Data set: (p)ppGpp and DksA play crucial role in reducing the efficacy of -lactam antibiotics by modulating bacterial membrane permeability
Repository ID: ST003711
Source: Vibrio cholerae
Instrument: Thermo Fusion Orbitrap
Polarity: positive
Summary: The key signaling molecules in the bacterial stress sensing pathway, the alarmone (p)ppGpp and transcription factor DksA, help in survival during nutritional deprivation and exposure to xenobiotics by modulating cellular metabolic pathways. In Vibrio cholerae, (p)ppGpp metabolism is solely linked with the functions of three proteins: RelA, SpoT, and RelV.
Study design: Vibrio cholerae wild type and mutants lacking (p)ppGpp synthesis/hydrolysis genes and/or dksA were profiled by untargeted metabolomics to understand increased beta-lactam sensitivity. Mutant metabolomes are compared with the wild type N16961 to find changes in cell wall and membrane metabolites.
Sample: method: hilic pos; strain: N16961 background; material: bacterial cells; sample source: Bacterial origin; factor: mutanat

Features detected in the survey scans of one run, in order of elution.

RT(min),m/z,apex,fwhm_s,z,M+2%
5.24,423.6658,4.6e3,12,-,-
5.27,481.4001,6.3e4,7,1,-
5.27,113.1074,5.1e4,9,-,-
5.27,156.0422,4.1e4,16,-,-
5.27,176.1394,3.9e4,16,-,-
5.27,133.0319,3.2e4,18,-,-
5.27,396.6466,2.5e4,46,-,-
5.27,412.6206,2.4e4,52,-,-
5.27,119.0897,2.3e4,16,-,-
5.27,384.1533,2.2e4,9,-,-
5.27,542.5144,1.3e4,52,-,-
5.27,127.0503,1.3e4,12,-,-
5.27,260.1605,1.2e4,9,-,-
5.27,466.5846,1.1e4,48,-,-
5.27,156.9840,1.0e4,59,-,-
5.27,298.7258,8.8e3,41,-,-
5.27,292.8864,7.9e3,9,-,-
5.27,372.6585,7.8e3,45,-,-
5.27,636.4157,7.6e3,44,-,-
5.27,908.3836,6.5e3,16,-,-
5.27,437.6424,6.4e3,50,-,-
5.27,887.4545,6.1e3,19,-,-
5.27,506.5463,6.0e3,11,-,-
5.27,178.1227,5.8e3,32,-,-
5.27,722.5093,5.8e3,21,-,-
5.27,882.4995,5.4e3,30,-,-
5.27,95.0241,5.1e3,30,-,-
5.30,394.6493,3.0e4,59,-,-
5.30,470.5792,2.7e4,50,-,-
5.30,148.0427,2.2e4,18,-,-
5.30,472.5766,1.6e4,39,-,-
5.30,104.0530,1.1e4,16,-,-
5.30,283.1654,1.0e4,9,-,-
5.30,172.1696,1.0e4,7,-,-
5.30,422.1092,8.8e3,9,-,-
5.30,622.4391,6.4e3,14,-,-
5.30,302.7456,6.3e3,34,-,-
5.30,857.5756,5.6e3,30,-,-
5.30,611.1849,5.3e3,34,-,-
5.30,497.5983,4.9e3,16,-,-
5.33,102.0373,2.0e4,16,-,-
5.33,364.7928,1.5e4,12,-,-
5.33,308.8317,1.3e4,12,-,-
5.33,380.7667,1.3e4,12,-,-
5.33,382.7642,1.2e4,12,-,-
5.33,233.1496,1.2e4,7,-,-
5.33,292.8576,1.1e4,11,-,-
5.33,301.1759,9.0e3,7,-,-
5.33,590.5854,8.8e3,18,-,-
5.33,278.1963,8.7e3,9,-,-
5.33,456.6967,8.5e3,12,-,-
5.33,588.5880,7.5e3,21,-,-
5.33,454.6995,6.9e3,14,-,-
5.33,885.4576,6.0e3,34,-,-
5.33,450.6108,5.8e3,20,-,-
5.33,271.8060,5.1e3,28,-,-
5.33,432.6144,4.8e3,37,-,-
5.33,225.9701,4.7e3,9,-,-
5.36,284.0532,4.3e4,9,-,-
5.36,194.9457,4.2e4,11,-,-
5.36,246.0973,3.6e4,9,-,-
5.36,232.9016,3.1e4,12,-,-
5.36,290.8602,2.6e4,12,-,-
5.36,216.9276,2.5e4,12,-,-
5.36,306.8342,2.5e4,12,-,-
5.36,268.8782,2.1e4,14,-,-
5.36,162.1125,1.3e4,12,-,-
5.36,366.7902,1.3e4,14,-,-
5.36,252.9043,1.1e4,14,-,-
5.36,152.1071,1.1e4,12,-,-
5.36,438.7254,9.2e3,16,-,-
5.36,270.8758,8.8e3,9,-,-
5.36,440.7229,8.5e3,14,-,-
5.36,196.9438,8.1e3,12,-,-
5.36,130.0499,7.7e3,12,-,-
5.36,234.8996,7.0e3,9,-,-
5.36,274.8862,6.5e3,12,-,-
5.36,230.0959,6.1e3,9,-,-
5.36,342.8020,5.3e3,7,-,-
5.36,158.1176,5.1e3,9,-,-
5.36,514.6552,5.1e3,12,-,-
5.36,572.6140,5.1e3,14,-,-
5.36,839.2879,4.9e3,20,-,-
5.36,304.8460,4.7e3,7,-,-
5.39,162.0761,6.3e4,16,-,-
5.39,178.9717,1.2e4,12,-,-
5.39,198.0074,1.1e4,9,-,-
5.39,188.1281,8.5e3,20,-,-
5.39,134.0813,8.2e3,11,-,-
5.39,172.8514,7.0e3,114,-,-
5.39,841.6018,6.1e3,27,-,-
5.39,402.2124,4.8e3,16,-,-
5.42,262.9719,7.0e4,7,-,-
5.42,360.2130,5.6e4,9,1,-
5.42,300.9278,4.8e4,7,-,-
5.42,374.8604,3.5e4,7,-,-
5.42,284.9538,2.9e4,7,-,-
5.42,246.9980,2.9e4,7,-,-
5.42,358.8865,2.4e4,7,-,-
5.42,376.8580,2.0e4,7,-,-
5.42,385.3489,1.8e4,27,-,-
5.42,432.8191,1.7e4,9,-,-
5.42,448.7930,1.5e4,7,-,-
5.42,508.7489,1.4e4,9,-,-
5.42,450.7903,1.4e4,7,-,-
5.42,336.9044,1.4e4,7,-,-
5.42,524.7229,1.3e4,7,-,-
5.42,360.8838,1.2e4,7,3,-
5.42,522.7256,1.1e4,7,-,-
5.42,268.1655,1.0e4,9,-,-
5.42,302.9258,1.0e4,7,-,-
5.42,598.6554,9.5e3,7,-,-
5.42,582.6815,8.6e3,7,-,-
5.42,416.8450,8.2e3,7,-,-
5.42,398.1691,7.9e3,7,-,-
5.42,526.7204,7.4e3,7,-,-
5.42,269.1608,7.4e3,12,-,-
5.42,473.9179,6.9e3,9,-,-
5.42,260.1857,6.2e3,9,-,-
5.45,206.0482,4.2e4,9,-,-
5.45,138.0550,2.1e4,14,-,-
5.45,406.1112,8.8e3,9,-,-
5.45,421.6684,6.6e3,52,-,-
5.48,473.2647,6.0e4,7,1,-
5.48,148.0969,4.5e4,13,-,-
5.48,199.1805,4.3e4,176,1,-
5.48,434.3127,3.6e4,73,2,-
5.48,479.1873,3.5e4,9,-,-
5.48,277.0619,3.3e4,9,-,-
5.48,432.2382,3.1e4,18,-,-
5.48,453.1674,3.0e4,7,1,-
5.48,415.2117,1.8e4,14,1,-
5.48,517.1433,1.6e4,11,-,-
5.48,118.1227,8.5e3,52,-,-
5.48,520.5237,6.2e3,29,-,-
5.48,175.1078,5.4e3,9,-,-
5.51,267.2180,4.3e4,9,-,-
5.51,452.6077,1.5e4,43,-,-
5.51,188.8252,1.4e4,112,-,-
5.51,560.4857,1.3e4,23,-,-
5.51,170.8544,1.1e4,32,-,-
5.51,141.1638,1.0e4,138,-,-
5.51,376.9375,8.6e3,7,-,-
5.51,276.2534,8.1e3,183,-,-
5.51,188.1645,7.5e3,7,-,-
5.51,548.5063,7.4e3,16,-,-
5.51,377.8435,7.4e3,32,-,-
5.51,127.0979,7.1e3,36,-,-
5.51,622.4387,6.5e3,13,-,-
5.51,198.0761,5.6e3,11,-,-
5.51,448.5884,5.6e3,34,-,-
5.51,696.3713,5.1e3,27,-,-
5.54,320.7167,3.3e4,59,-,-
5.54,244.7869,2.5e4,128,-,-
5.54,322.7140,2.3e4,53,-,-
5.54,198.0873,2.0e4,9,-,-
5.54,193.9980,1.9e4,13,-,-
5.54,546.5090,1.3e4,21,-,-
5.54,119.0162,1.2e4,13,-,-
5.54,385.8507,1.1e4,29,-,-
5.54,558.4884,9.6e3,18,-,-
5.54,616.4473,9.4e3,52,-,-
5.54,562.4832,9.4e3,41,-,-
5.54,694.3742,9.2e3,36,-,-
5.54,155.1179,8.6e3,7,-,-
5.54,279.0388,7.2e3,7,-,-
5.54,361.7125,7.0e3,55,-,-
5.54,634.4185,7.0e3,36,-,-
5.54,252.1806,6.7e3,43,-,-
5.54,446.5911,6.4e3,41,-,-
5.54,191.8871,6.4e3,25,-,-
5.54,676.4032,5.9e3,13,-,-
5.57,215.1390,5.6e4,11,-,-
5.57,334.6935,3.4e4,130,-,-
5.57,244.1656,3.3e4,7,-,-
5.57,165.0546,2.8e4,11,-,-
5.57,136.0758,2.5e4,13,-,-
5.57,544.5117,1.5e4,21,-,-
5.57,202.1437,1.5e4,7,-,-
5.57,203.0218,1.3e4,11,-,-
5.57,130.0863,1.3e4,21,-,-
5.57,248.7814,1.0e4,66,-,-
5.57,84.0809,1.0e4,119,-,-
5.57,593.3660,9.2e3,27,-,-
5.57,257.9929,8.3e3,9,-,-
5.57,602.4706,8.3e3,18,-,-
5.57,98.9189,8.2e3,200,-,-
5.57,456.6024,8.2e3,55,-,-
5.57,678.4001,7.6e3,18,-,-
5.57,169.0374,7.1e3,122,-,-
5.57,302.7456,7.0e3,21,-,-
5.57,604.4680,6.9e3,45,-,-
5.57,692.3770,6.7e3,34,-,-
5.57,195.1229,5.9e3,39,-,-
5.57,266.7530,5.5e3,9,-,-
5.57,172.1526,5.1e3,9,-,-
5.57,685.2036,4.9e3,14,-,-
5.57,497.5983,4.7e3,12,-,-
5.60,182.0318,1.5e4,43,-,-
5.60,199.0012,1.2e4,37,-,-
